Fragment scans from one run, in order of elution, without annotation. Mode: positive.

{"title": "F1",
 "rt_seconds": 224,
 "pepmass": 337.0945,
 "data": [[95.0497, 81], [126.0920, 95], [146.1685, 62], [151.0730, 49], [175.0511, 46], [179.0445, 65], [197.0106, 62], [199.9764, 68], [209.1056, 92], [210.9607, 59], [218.8993, 46], [219.0713, 57], [220.9502, 62], [221.1068, 49], [243.1316, 49], [278.1168, 73], [282.0513, 89], [283.0666, 49], [285.1447, 49], [287.1033, 70], [296.9476, 46], [305.7979, 78], [307.1706, 70], [311.0020, 70], [315.7838, 70], [316.6735, 81], [316.9805, 46], [317.1439, 73], [318.1848, 46], [319.6605, 84], [321.1226, 51], [323.1379, 70], [325.1006, 100], [326.9510, 43], [335.2099, 100]]}

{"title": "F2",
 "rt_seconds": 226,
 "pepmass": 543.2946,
 "data": [[156.0769, 100], [169.1063, 14], [214.0731, 15], [267.1736, 16], [275.1771, 12], [298.1584, 20], [299.2032, 13], [314.1387, 12], [327.1585, 16], [337.2498, 36], [343.0688, 12], [343.1174, 13], [348.8877, 14], [351.1249, 15], [404.1616, 12], [404.1969, 14], [406.2011, 23], [418.1859, 15], [419.2223, 47], [420.2201, 22], [421.2364, 53], [422.9572, 17], [428.9479, 19], [430.3310, 12], [446.3067, 14], [448.3421, 16], [474.7111, 12], [492.3331, 20], [493.3254, 16], [510.3284, 27], [523.6870, 12], [528.3448, 23], [529.3564, 16], [540.1564, 12], [541.2688, 29], [543.2911, 57]]}

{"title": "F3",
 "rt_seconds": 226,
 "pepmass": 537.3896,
 "data": [[129.0987, 11], [130.0669, 7], [148.0066, 6], [162.1099, 6], [209.1293, 7], [254.9776, 5], [256.1620, 5], [279.1741, 6], [296.2539, 5], [307.2063, 5], [309.0039, 9], [322.1501, 6], [338.1655, 7], [338.2652, 5], [382.9024, 5], [390.1572, 6], [395.0498, 7], [415.1833, 5], [418.7053, 6], [429.2406, 6], [460.1719, 7], [465.9855, 6], [471.1865, 7], [480.2393, 6], [483.3369, 7], [491.1987, 7], [492.3504, 6], [497.1835, 5], [498.3526, 5], [501.3676, 8], [517.1191, 6], [519.3845, 6], [519.5690, 6], [521.3174, 6], [535.1453, 5], [537.3970, 100]]}

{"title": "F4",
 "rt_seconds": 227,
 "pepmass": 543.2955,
 "data": [[81.0709, 17], [99.0805, 17], [138.0905, 17], [156.0730, 68], [173.1164, 17], [213.1666, 17], [253.0597, 17], [269.1206, 17], [297.1646, 25], [298.1664, 36], [338.0632, 19], [362.0456, 18], [363.3771, 19], [370.0986, 18], [392.1053, 18], [402.1068, 18], [404.1183, 20], [404.1859, 18], [404.2121, 35], [406.2043, 32], [419.2178, 100], [421.2452, 36], [428.0225, 22], [445.2101, 19], [459.0586, 23], [476.4031, 21], [482.6834, 25], [488.2128, 20], [505.4345, 24], [510.3301, 89], [521.2187, 24], [525.0913, 19], [525.2604, 18], [528.3369, 40], [541.2671, 18], [541.3098, 17]]}

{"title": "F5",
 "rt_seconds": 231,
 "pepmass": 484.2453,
 "data": [[127.0604, 7], [152.0748, 9], [164.0401, 7], [175.9483, 7], [178.0932, 8], [180.0974, 15], [198.1300, 7], [210.1201, 7], [251.1727, 7], [253.1972, 9], [269.1298, 7], [299.1176, 12], [303.1748, 10], [304.1024, 9], [304.1614, 7], [323.1514, 7], [331.1637, 15], [332.1723, 7], [339.2386, 7], [359.1576, 100], [360.1664, 42], [362.4242, 8], [363.2612, 10], [374.3538, 7], [424.0194, 9], [428.7103, 7], [429.2874, 8], [431.1870, 8], [442.0374, 9], [445.0187, 8], [445.2550, 9], [474.9297, 9], [481.2079, 7], [482.2181, 14], [482.2788, 8], [484.2387, 30]]}

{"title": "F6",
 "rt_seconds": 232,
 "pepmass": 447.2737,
 "data": [[83.0890, 7], [121.0997, 5], [127.0779, 8], [155.0704, 6], [162.0591, 6], [169.1243, 6], [184.0518, 5], [191.1201, 7], [219.1277, 7], [237.1384, 6], [246.9772, 6], [252.0249, 7], [269.1979, 6], [280.0819, 7], [292.0335, 7], [292.1975, 6], [303.1858, 6], [312.1186, 6], [315.1193, 6], [315.1760, 6], [315.8508, 7], [318.1203, 6], [337.2130, 6], [341.2521, 6], [352.1041, 7], [353.2456, 12], [361.1451, 6], [371.2486, 7], [388.2391, 7], [415.6741, 6], [424.1239, 7], [433.2405, 6], [434.0147, 6], [445.2240, 10], [445.2544, 9], [447.2757, 100]]}

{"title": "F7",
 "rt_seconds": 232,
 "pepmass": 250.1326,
 "data": [[86.0945, 7], [95.0868, 6], [150.0624, 8], [152.0508, 6], [165.0262, 6], [166.0282, 6], [172.1193, 7], [175.1227, 8], [176.0458, 8], [182.0485, 100], [182.9785, 5], [185.1356, 7], [189.0598, 10], [191.0635, 5], [192.0659, 8], [194.0549, 9], [199.0651, 7], [205.1080, 8], [209.9838, 8], [214.1084, 5], [223.1113, 9], [232.1195, 15], [232.9278, 6], [233.0889, 7], [243.0625, 4], [247.1452, 4]]}

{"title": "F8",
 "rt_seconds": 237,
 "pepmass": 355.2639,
 "data": [[89.9058, 10], [105.0716, 13], [120.0820, 15], [127.0371, 8], [131.0854, 14], [133.1016, 8], [134.1027, 8], [145.1017, 24], [159.1192, 19], [167.1110, 14], [172.1237, 10], [176.1517, 8], [185.1295, 13], [186.1405, 9], [192.0580, 12], [195.1135, 8], [204.1175, 8], [214.0944, 10], [214.1661, 13], [221.1545, 8], [225.1629, 8], [227.9421, 8], [233.1441, 12], [241.1564, 8], [243.1880, 12], [247.1913, 10], [283.3361, 11], [293.1498, 9], [297.0081, 8], [305.0756, 8], [305.9029, 8], [307.0760, 12], [322.9706, 9], [335.1859, 8], [342.2044, 8], [355.2664, 100]]}

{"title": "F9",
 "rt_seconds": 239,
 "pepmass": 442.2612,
 "data": [[79.0535, 9], [81.0698, 7], [85.0269, 15], [113.0582, 9], [119.0871, 8], [122.0298, 10], [125.0586, 10], [136.0733, 7], [144.0989, 20], [159.1192, 15], [185.1166, 9], [187.1487, 14], [191.0224, 8], [193.1072, 7], [195.9877, 6], [197.1297, 8], [201.1317, 8], [247.0941, 9], [249.1292, 7], [254.0794, 8], [256.1120, 10], [269.0843, 11], [282.1367, 8], [315.1576, 7], [335.1766, 9], [335.2367, 7], [354.2469, 7], [369.1629, 8], [390.9064, 8], [405.2598, 7], [410.1492, 9], [422.3662, 8], [426.3232, 8], [431.4640, 7], [440.1991, 16], [442.2658, 100]]}

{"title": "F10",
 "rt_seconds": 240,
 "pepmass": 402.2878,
 "data": [[81.0662, 10], [85.0305, 8], [109.0994, 5], [122.0603, 5], [124.0771, 4], [125.0815, 6], [135.1173, 10], [137.0592, 5], [137.1319, 9], [164.0365, 5], [175.1093, 6], [175.1425, 6], [202.1422, 4], [227.1214, 8], [241.1829, 8], [253.1188, 4], [277.0410, 6], [298.9646, 4], [299.1994, 5], [306.1685, 9], [310.1529, 5], [323.1201, 5], [340.2333, 5], [342.0815, 6], [351.2177, 5], [351.2434, 5], [355.2297, 8], [361.1141, 5], [366.1801, 4], [370.0823, 4], [379.6729, 6], [380.1404, 5], [387.2478, 9], [400.1824, 4], [400.3162, 13], [402.2896, 100]]}

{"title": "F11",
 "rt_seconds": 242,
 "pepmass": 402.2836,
 "data": [[83.0846, 5], [86.0951, 4], [95.0879, 5], [137.1343, 4], [140.9787, 6], [143.0817, 4], [155.1421, 10], [164.1434, 6], [165.0936, 4], [180.0941, 7], [181.1596, 4], [187.0201, 4], [195.1260, 5], [211.0894, 4], [226.9166, 5], [248.9470, 5], [250.8318, 4], [265.0243, 6], [278.1039, 4], [281.0276, 4], [283.9994, 4], [305.2404, 7], [305.9444, 4], [314.2282, 6], [320.2149, 4], [331.1213, 5], [343.2098, 5], [346.0801, 4], [349.7140, 4], [370.0771, 4], [382.9423, 6], [387.2490, 8], [397.1879, 4], [399.2979, 4], [400.2714, 5], [402.2883, 100]]}

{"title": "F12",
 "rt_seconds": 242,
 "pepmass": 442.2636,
 "data": [[79.0546, 9], [85.0265, 6], [115.0577, 6], [121.0987, 11], [125.0212, 6], [132.1001, 8], [133.0638, 7], [136.1159, 9], [142.0247, 9], [146.0967, 8], [152.0645, 8], [177.0518, 13], [180.1056, 12], [181.1221, 8], [182.1144, 7], [186.1388, 7], [193.1171, 9], [206.9278, 6], [209.1317, 8], [221.9686, 7], [222.9116, 6], [232.9410, 7], [291.1405, 7], [301.0452, 7], [306.6659, 10], [318.1216, 7], [336.1550, 8], [340.1429, 7], [340.8410, 7], [350.0835, 9], [359.6602, 8], [391.9730, 6], [396.1208, 7], [414.7173, 8], [423.0628, 7], [442.2690, 100]]}

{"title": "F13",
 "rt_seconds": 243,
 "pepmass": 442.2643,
 "data": [[85.0241, 14], [90.1050, 7], [117.0383, 8], [125.0398, 8], [131.0888, 6], [142.9438, 8], [144.1017, 13], [147.0369, 8], [159.0942, 8], [170.9853, 6], [172.1215, 6], [176.8381, 6], [182.1235, 7], [191.0591, 8], [199.0908, 7], [219.0990, 10], [232.1345, 7], [244.0803, 7], [280.1202, 7], [301.2633, 7], [303.1905, 6], [317.1595, 8], [329.1147, 7], [355.0459, 6], [367.1707, 7], [383.0683, 7], [385.0255, 8], [395.8372, 9], [405.2044, 7], [407.2099, 6], [411.2370, 6], [415.3743, 7], [427.2918, 6], [427.7255, 7], [440.2585, 7], [442.2646, 100]]}

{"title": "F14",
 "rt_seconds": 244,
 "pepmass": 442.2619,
 "data": [[85.0280, 13], [94.0325, 9], [105.0752, 12], [109.1063, 11], [119.0831, 7], [122.0667, 9], [124.0740, 7], [134.0387, 9], [143.0914, 10], [159.1194, 9], [170.1065, 8], [172.1231, 8], [177.0523, 21], [180.1050, 8], [187.1117, 18], [187.1441, 8], [201.1676, 10], [221.0990, 7], [235.1282, 8], [242.1057, 12], [249.0013, 10], [265.1307, 7], [273.1865, 10], [284.1886, 8], [306.9735, 9], [311.1455, 8], [359.2311, 13], [374.7211, 9], [383.4503, 10], [388.0685, 15], [404.1274, 10], [414.1138, 12], [417.0806, 8], [423.1769, 8], [436.9825, 8], [442.2559, 100]]}

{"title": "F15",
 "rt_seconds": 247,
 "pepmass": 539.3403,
 "data": [[130.0514, 15], [131.0849, 6], [148.0604, 21], [171.1096, 4], [199.1449, 6], [201.1677, 5], [209.1344, 7], [211.1472, 8], [213.1603, 7], [222.1287, 5], [227.1443, 4], [255.1734, 5], [256.1131, 5], [277.1933, 6], [295.2046, 7], [319.2410, 12], [337.2528, 48], [338.1417, 5], [338.2552, 14], [483.3262, 5], [484.3089, 100], [485.3130, 27], [486.3195, 8], [502.3182, 77], [503.3182, 31], [504.3206, 5], [506.3289, 4], [520.3258, 52], [521.3383, 21], [522.3275, 7], [536.3864, 8]]}

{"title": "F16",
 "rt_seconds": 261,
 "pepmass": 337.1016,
 "data": [[131.0053, 5], [151.0345, 7], [155.0866, 5], [166.0829, 7], [177.1288, 4], [179.8874, 4], [195.1006, 6], [215.0243, 4], [246.0773, 4], [254.2010, 4], [255.0349, 5], [273.1532, 5], [275.1278, 7], [276.1309, 4], [277.1439, 7], [280.8925, 4], [285.1432, 4], [287.0351, 7], [293.1258, 5], [298.1606, 5], [301.1455, 4], [307.9068, 5], [311.0269, 5], [322.9906, 6], [324.0087, 5], [331.2212, 16], [335.1884, 8], [337.1062, 100]]}

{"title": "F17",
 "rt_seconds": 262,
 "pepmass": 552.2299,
 "data": [[111.0673, 7], [141.0222, 9], [149.1365, 7], [201.1624, 7], [223.0981, 11], [224.0708, 7], [282.0661, 8], [283.2555, 7], [320.1569, 7], [321.1323, 10], [324.1445, 7], [338.9945, 8], [367.0681, 7], [393.2172, 8], [395.2276, 19], [396.2292, 7], [397.4189, 7], [409.2061, 7], [413.2360, 90], [414.2409, 19], [415.2471, 7], [431.2468, 29], [432.2482, 12], [449.2543, 11], [457.3303, 10], [489.1979, 7], [493.1883, 28], [498.3141, 11], [511.1481, 9], [511.2037, 46], [512.2131, 13], [512.2817, 8], [529.2135, 100], [530.2167, 26], [531.2051, 9], [531.2270, 11]]}

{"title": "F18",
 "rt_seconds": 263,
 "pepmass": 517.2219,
 "data": [[140.0616, 8], [142.9367, 100], [149.0984, 8], [155.1069, 9], [160.9445, 13], [165.0576, 12], [177.0110, 8], [233.2142, 9], [241.1920, 9], [264.2787, 10], [266.1526, 9], [271.9879, 10], [295.1328, 9], [309.7859, 9], [312.7627, 9], [321.1356, 18], [339.2252, 8], [340.1306, 10], [341.2485, 8], [357.9796, 8], [371.1993, 8], [373.2013, 8], [377.1321, 10], [404.0080, 10], [415.0870, 9], [442.1960, 12], [446.0976, 8], [450.8134, 8], [459.1178, 9], [471.1769, 9], [471.9550, 12], [493.2172, 9], [495.1885, 8], [505.1265, 9], [507.2752, 10], [517.2205, 32]]}

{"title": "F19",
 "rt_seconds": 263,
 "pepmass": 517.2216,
 "data": [[83.0493, 9], [84.9575, 8], [107.0504, 10], [115.0786, 11], [120.0790, 8], [137.1002, 9], [142.9368, 100], [160.9462, 11], [171.1232, 16], [175.0898, 7], [175.1516, 11], [180.1088, 7], [181.1237, 7], [239.1009, 9], [244.1775, 11], [324.1037, 7], [327.1846, 10], [394.6796, 8], [395.0693, 8], [413.9864, 7], [419.2084, 10], [419.2574, 9], [421.3164, 7], [426.8622, 13], [437.2954, 9], [457.1948, 8], [460.1728, 8], [471.1652, 7], [483.2758, 8], [496.2332, 8], [497.2083, 10], [498.7675, 8], [507.2605, 11], [514.3829, 13], [515.2780, 7], [517.2233, 60]]}

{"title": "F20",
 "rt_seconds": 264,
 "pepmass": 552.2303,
 "data": [[121.1120, 6], [135.1225, 7], [145.1048, 6], [149.1330, 8], [152.9873, 6], [190.9551, 8], [269.1056, 7], [272.9885, 7], [331.1556, 7], [343.9502, 6], [349.0598, 7], [351.1176, 6], [356.9944, 6], [359.2718, 6], [395.2280, 21], [399.4330, 6], [411.2242, 8], [413.2357, 61], [414.2399, 21], [429.1334, 6], [431.2445, 44], [432.2810, 7], [449.2554, 7], [493.1979, 25], [494.1895, 11], [495.1857, 7], [508.7555, 9], [511.1260, 6], [511.2030, 43], [512.2051, 12], [513.2101, 6], [529.1432, 8], [529.2154, 100], [530.2144, 35], [531.2112, 14], [550.3342, 7]]}

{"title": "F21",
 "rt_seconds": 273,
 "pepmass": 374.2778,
 "data": [[145.1009, 5], [159.1171, 6], [185.1328, 4], [199.1480, 6], [213.1643, 6], [227.1797, 4], [239.1800, 8], [245.1538, 7], [254.2034, 6], [337.2534, 6], [355.2640, 100], [356.2675, 29], [374.2780, 10]]}

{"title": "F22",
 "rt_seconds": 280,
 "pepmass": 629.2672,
 "data": [[161.1373, 13], [189.9553, 8], [204.0373, 10], [225.1033, 10], [236.0680, 13], [240.0557, 20], [248.1356, 8], [254.0658, 17], [272.0841, 13], [274.0940, 10], [303.1675, 14], [327.1074, 14], [345.1136, 22], [345.1496, 18], [346.1209, 13], [347.1242, 25], [348.1360, 9], [357.1143, 9], [359.1252, 12], [363.1207, 20], [365.1398, 26], [366.1462, 10], [388.0062, 8], [399.1212, 10], [400.1362, 18], [401.1348, 12], [504.1868, 19], [506.1950, 14], [508.2069, 13], [509.1518, 10], [568.1876, 10], [613.2499, 9], [627.0473, 10], [627.1730, 9], [627.2443, 57], [629.2664, 100]]}

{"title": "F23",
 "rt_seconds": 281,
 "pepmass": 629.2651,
 "data": [[89.0581, 11], [180.1065, 21], [234.9515, 12], [240.0609, 18], [242.0717, 13], [297.1187, 10], [303.1775, 16], [309.0952, 11], [315.1551, 12], [327.0983, 34], [345.1122, 55], [347.1252, 43], [349.1234, 15], [355.1309, 19], [357.2715, 13], [357.9673, 11], [359.1278, 14], [365.1356, 63], [377.1232, 16], [383.1114, 12], [392.0644, 11], [399.1254, 26], [400.1308, 15], [401.1248, 21], [452.2021, 11], [453.2053, 13], [505.1750, 13], [506.1897, 21], [509.2143, 15], [529.2140, 12], [541.7672, 11], [547.2446, 13], [586.2603, 11], [626.2099, 11], [627.2433, 18], [629.2657, 100]]}

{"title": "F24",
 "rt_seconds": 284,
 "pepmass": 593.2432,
 "data": [[124.0726, 5], [164.0723, 16], [180.1018, 100], [181.1042, 14], [301.1542, 29], [302.1567, 6], [303.1704, 84], [304.1727, 16], [343.1659, 26], [344.1700, 19], [345.1728, 4], [466.2289, 9], [468.2455, 23], [469.2550, 6], [591.3158, 13]]}

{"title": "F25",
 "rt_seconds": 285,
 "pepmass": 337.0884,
 "data": [[95.0119, 19], [109.0993, 27], [121.0851, 16], [136.0813, 16], [154.0501, 23], [159.0228, 21], [166.0865, 15], [180.0998, 100], [193.0488, 16], [222.0441, 22], [237.1687, 21], [240.0580, 25], [241.1324, 25], [242.1376, 21], [246.1468, 25], [248.9408, 16], [249.1864, 26], [254.0992, 22], [255.1817, 21], [261.0438, 18], [273.1405, 25], [279.2143, 17], [294.9270, 24], [297.1508, 28], [301.1575, 25], [303.1692, 15], [316.0349, 28], [316.1471, 26], [320.0711, 21], [320.8894, 16], [321.1133, 21], [329.1158, 25], [335.1710, 21], [335.3116, 15]]}

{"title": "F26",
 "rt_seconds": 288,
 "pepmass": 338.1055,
 "data": [[79.0512, 21], [85.0280, 18], [97.0963, 33], [118.0569, 27], [149.0062, 37], [163.1480, 21], [180.1040, 23], [181.1050, 19], [188.9216, 22], [194.9765, 26], [198.0936, 29], [209.1344, 25], [215.0825, 25], [226.9167, 33], [232.9323, 26], [239.9747, 32], [243.0747, 17], [246.1100, 23], [252.1862, 19], [255.0403, 26], [258.0579, 18], [265.0866, 35], [292.9351, 45], [312.7804, 19], [313.2145, 27], [338.1057, 100]]}

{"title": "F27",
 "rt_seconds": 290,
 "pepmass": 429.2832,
 "data": [[123.0792, 8], [129.0683, 7], [135.1194, 7], [143.0906, 8], [147.1134, 8], [159.1117, 11], [161.1323, 6], [163.1461, 8], [165.0915, 9], [198.1408, 8], [215.1452, 10], [216.1818, 8], [241.0580, 8], [242.9224, 8], [243.1731, 9], [259.2078, 8], [267.1758, 7], [295.1559, 8], [305.2219, 6], [319.1924, 7], [332.2349, 12], [336.2377, 8], [339.9781, 9], [340.2540, 9], [351.9831, 7], [363.1208, 6], [390.0281, 8], [394.2159, 9], [411.2545, 6], [413.3024, 100], [414.3101, 13], [415.3277, 9], [416.2097, 7], [419.0465, 7], [427.3234, 9], [429.2803, 64]]}

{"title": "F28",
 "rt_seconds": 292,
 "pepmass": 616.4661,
 "data": [[122.1039, 23], [136.9218, 39], [172.9475, 26], [175.1348, 26], [212.9167, 30], [245.9423, 35], [247.9279, 50], [254.9346, 23], [257.2325, 23], [267.9467, 28], [269.9395, 26], [289.9420, 28], [290.9266, 33], [331.9559, 25], [353.9579, 26], [383.3360, 57], [384.3342, 60], [385.3293, 26], [395.2281, 31], [413.2365, 54], [413.9845, 29], [415.9779, 25], [432.2521, 35], [455.9906, 25], [477.9935, 31], [493.1917, 52], [494.2090, 24], [495.2153, 23], [511.2026, 100], [512.2043, 26], [513.2292, 28], [529.2056, 42], [540.0086, 68], [560.3859, 23], [573.2804, 26], [616.4707, 69]]}

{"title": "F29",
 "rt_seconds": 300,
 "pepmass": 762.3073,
 "data": [[125.0020, 5], [182.1065, 5], [196.1098, 6], [238.1060, 5], [241.1331, 9], [252.1142, 5], [281.1284, 5], [281.2270, 4], [284.1240, 6], [293.2173, 4], [297.1247, 12], [299.1391, 100], [300.1439, 16], [301.1569, 7], [339.1432, 5], [475.1105, 4], [475.1686, 67], [476.1776, 31], [477.1895, 6], [481.5609, 6], [520.6003, 5], [567.1587, 4], [568.3009, 5], [585.2550, 6], [612.2580, 5], [639.1718, 5], [643.6243, 5], [686.5428, 4], [700.8333, 5], [707.8451, 4], [721.9617, 5], [727.2021, 5], [735.1395, 4], [738.9574, 4], [760.1338, 5]]}

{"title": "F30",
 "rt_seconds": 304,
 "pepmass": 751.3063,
 "data": [[103.0516, 8], [123.0684, 8], [145.1002, 9], [169.0859, 9], [170.9934, 9], [237.0263, 7], [243.9471, 11], [250.9484, 8], [262.9841, 7], [299.1337, 12], [300.1394, 7], [313.0159, 7], [352.8542, 11], [370.1345, 9], [377.0139, 9], [385.3694, 8], [398.1960, 9], [402.6672, 7], [425.9460, 10], [432.9162, 8], [437.1953, 100], [438.1339, 7], [438.1947, 35], [475.2112, 8], [489.6509, 8], [546.2897, 7], [547.1159, 9], [584.1065, 8], [596.9852, 9], [600.0778, 8], [604.4067, 9], [633.0294, 9], [674.6884, 7], [715.0859, 8], [737.0507, 8], [738.7982, 8]]}

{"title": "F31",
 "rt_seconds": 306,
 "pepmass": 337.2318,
 "data": [[115.0873, 13], [123.0793, 22], [136.9082, 12], [143.0579, 11], [155.1401, 13], [158.0949, 15], [160.0138, 23], [162.0909, 13], [175.0317, 19], [179.0661, 16], [181.1076, 15], [185.0544, 21], [190.9542, 14], [202.0754, 11], [244.9862, 12], [250.9452, 17], [257.0103, 23], [271.1325, 12], [287.1400, 17], [299.1349, 17], [308.8905, 15], [313.9767, 12], [316.8708, 16], [321.9686, 19], [324.0211, 14], [331.2037, 22], [332.9080, 12], [335.1661, 13], [337.2346, 100]]}

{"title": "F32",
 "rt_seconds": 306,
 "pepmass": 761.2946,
 "data": [[146.1200, 5], [161.0156, 6], [162.0727, 5], [184.0761, 6], [239.1089, 6], [240.1216, 8], [241.1307, 6], [271.1434, 6], [287.1407, 4], [299.1401, 100], [300.1441, 12], [352.9566, 5], [396.0667, 4], [459.0721, 4], [475.1701, 50], [475.7916, 4], [476.1811, 22], [477.1762, 6], [538.2504, 5], [584.7112, 5], [657.9942, 6], [670.0941, 4], [679.2350, 5], [743.2917, 5], [752.7319, 5]]}

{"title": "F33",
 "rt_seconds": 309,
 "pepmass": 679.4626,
 "data": [[101.0571, 4], [124.9558, 3], [167.0385, 3], [168.0677, 3], [204.0912, 4], [220.1051, 3], [225.1032, 3], [241.1881, 3], [252.0042, 4], [290.1531, 3], [299.1576, 3], [303.1277, 3], [312.2606, 3], [365.1466, 3], [373.2418, 4], [373.3182, 4], [383.0992, 3], [386.1421, 4], [405.0561, 5], [442.0584, 4], [486.5012, 4], [495.1267, 4], [503.2820, 4], [523.7631, 3], [533.1236, 3], [554.4882, 3], [562.2922, 5], [572.7519, 6], [586.9008, 4], [597.8460, 5], [613.3286, 3], [617.1187, 6], [652.8107, 3], [654.1390, 3], [663.2806, 3], [679.4689, 100]]}

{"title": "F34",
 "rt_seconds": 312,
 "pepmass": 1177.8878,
 "data": [[357.2790, 100], [358.2831, 23], [375.2886, 10], [376.2936, 4], [785.5914, 38], [786.6010, 21]]}

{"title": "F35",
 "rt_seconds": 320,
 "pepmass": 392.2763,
 "data": [[81.0725, 7], [84.0891, 7], [85.0268, 41], [97.1022, 7], [105.0730, 7], [107.0472, 8], [117.0716, 10], [133.0609, 8], [159.1207, 7], [169.0588, 8], [190.9517, 6], [199.1329, 9], [217.0313, 7], [234.9113, 8], [237.8658, 7], [244.0564, 8], [261.1865, 6], [271.0399, 8], [281.1411, 6], [285.8109, 8], [288.8549, 10], [296.9569, 9], [299.1386, 6], [316.0016, 10], [325.0635, 6], [326.9166, 7], [331.9391, 8], [332.1357, 7], [333.2069, 11], [348.7671, 9], [351.3029, 7], [352.9781, 7], [353.0213, 6], [359.9998, 9], [390.2686, 9], [392.2817, 100]]}

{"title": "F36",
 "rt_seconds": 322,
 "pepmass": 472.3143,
 "data": [[107.0676, 26], [123.1109, 50], [142.9477, 27], [155.9126, 46], [166.1611, 31], [202.0252, 24], [203.0521, 27], [224.9414, 24], [232.8885, 27], [238.0047, 28], [241.2006, 23], [242.1134, 29], [253.1380, 41], [257.0576, 27], [263.9277, 27], [292.2016, 31], [295.1655, 36], [302.0617, 44], [310.0605, 38], [322.9602, 26], [338.2114, 36], [340.1357, 37], [341.2368, 27], [343.1962, 26], [386.9267, 26], [398.0374, 28], [402.0052, 26], [405.1846, 28], [406.9995, 32], [415.3216, 27], [434.1367, 47], [437.2088, 24], [444.7406, 37], [449.0608, 37], [470.3111, 38], [472.3084, 100]]}

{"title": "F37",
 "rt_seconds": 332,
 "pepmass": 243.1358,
 "data": [[90.9496, 7], [107.0863, 8], [110.9755, 6], [134.9631, 12], [182.9016, 6], [189.1266, 10], [199.0410, 6], [208.9547, 9], [218.8871, 5], [221.0473, 7], [222.0257, 8], [224.1690, 6], [243.1360, 100]]}

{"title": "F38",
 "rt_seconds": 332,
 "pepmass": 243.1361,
 "data": [[102.0922, 5], [109.0972, 6], [114.1347, 4], [184.0842, 8], [192.0139, 8], [195.1050, 7], [207.2025, 4], [222.0010, 4], [223.0200, 4], [225.1073, 5], [225.1816, 4], [232.0922, 6], [237.0658, 4], [237.1060, 4], [238.9174, 5], [243.1364, 100]]}

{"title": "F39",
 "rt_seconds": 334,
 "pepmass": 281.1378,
 "data": [[84.9580, 53], [93.0690, 40], [95.0849, 98], [105.0448, 57], [110.9983, 51], [113.0587, 47], [121.1004, 72], [123.0829, 47], [125.1333, 34], [133.0509, 43], [133.0670, 70], [136.9302, 100], [149.0222, 83], [151.0807, 64], [152.1153, 34], [154.9417, 91], [159.0061, 36], [167.1447, 53], [175.0158, 49], [190.9620, 57], [197.0699, 58], [206.1983, 51], [220.0201, 68], [221.0233, 34], [225.0702, 45], [225.1924, 38], [241.0645, 55], [252.2654, 36], [261.9767, 45], [264.0925, 42], [264.2676, 79], [270.1489, 53], [276.9182, 64], [278.0859, 42], [279.0951, 66], [281.1338, 53]]}

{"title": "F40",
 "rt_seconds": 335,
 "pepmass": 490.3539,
 "data": [[85.0276, 29], [87.0243, 7], [105.0685, 9], [118.0703, 11], [137.0347, 6], [195.0616, 8], [226.1161, 10], [238.0216, 9], [240.9865, 8], [245.1481, 6], [256.0101, 8], [264.0180, 8], [286.0466, 8], [286.1875, 6], [287.1486, 8], [325.0237, 7], [339.1297, 7], [368.1523, 9], [388.2596, 7], [401.1166, 8], [401.1753, 8], [401.6581, 10], [402.1676, 18], [413.9836, 10], [422.7752, 6], [437.1897, 10], [438.1599, 8], [445.9224, 11], [446.5464, 7], [448.0234, 6], [451.3841, 11], [461.2032, 7], [463.3790, 9], [472.3277, 7], [487.2540, 7], [490.3524, 100]]}

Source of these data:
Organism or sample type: Homo sapiens
Mass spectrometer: impact
Time: day 0
Clinical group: healthy
Method: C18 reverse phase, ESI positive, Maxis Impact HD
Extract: ethanol-water (9:1)
Material: feces
Study: Malawi Legume Study
Keywords: Stool, metabolomics
MassIVE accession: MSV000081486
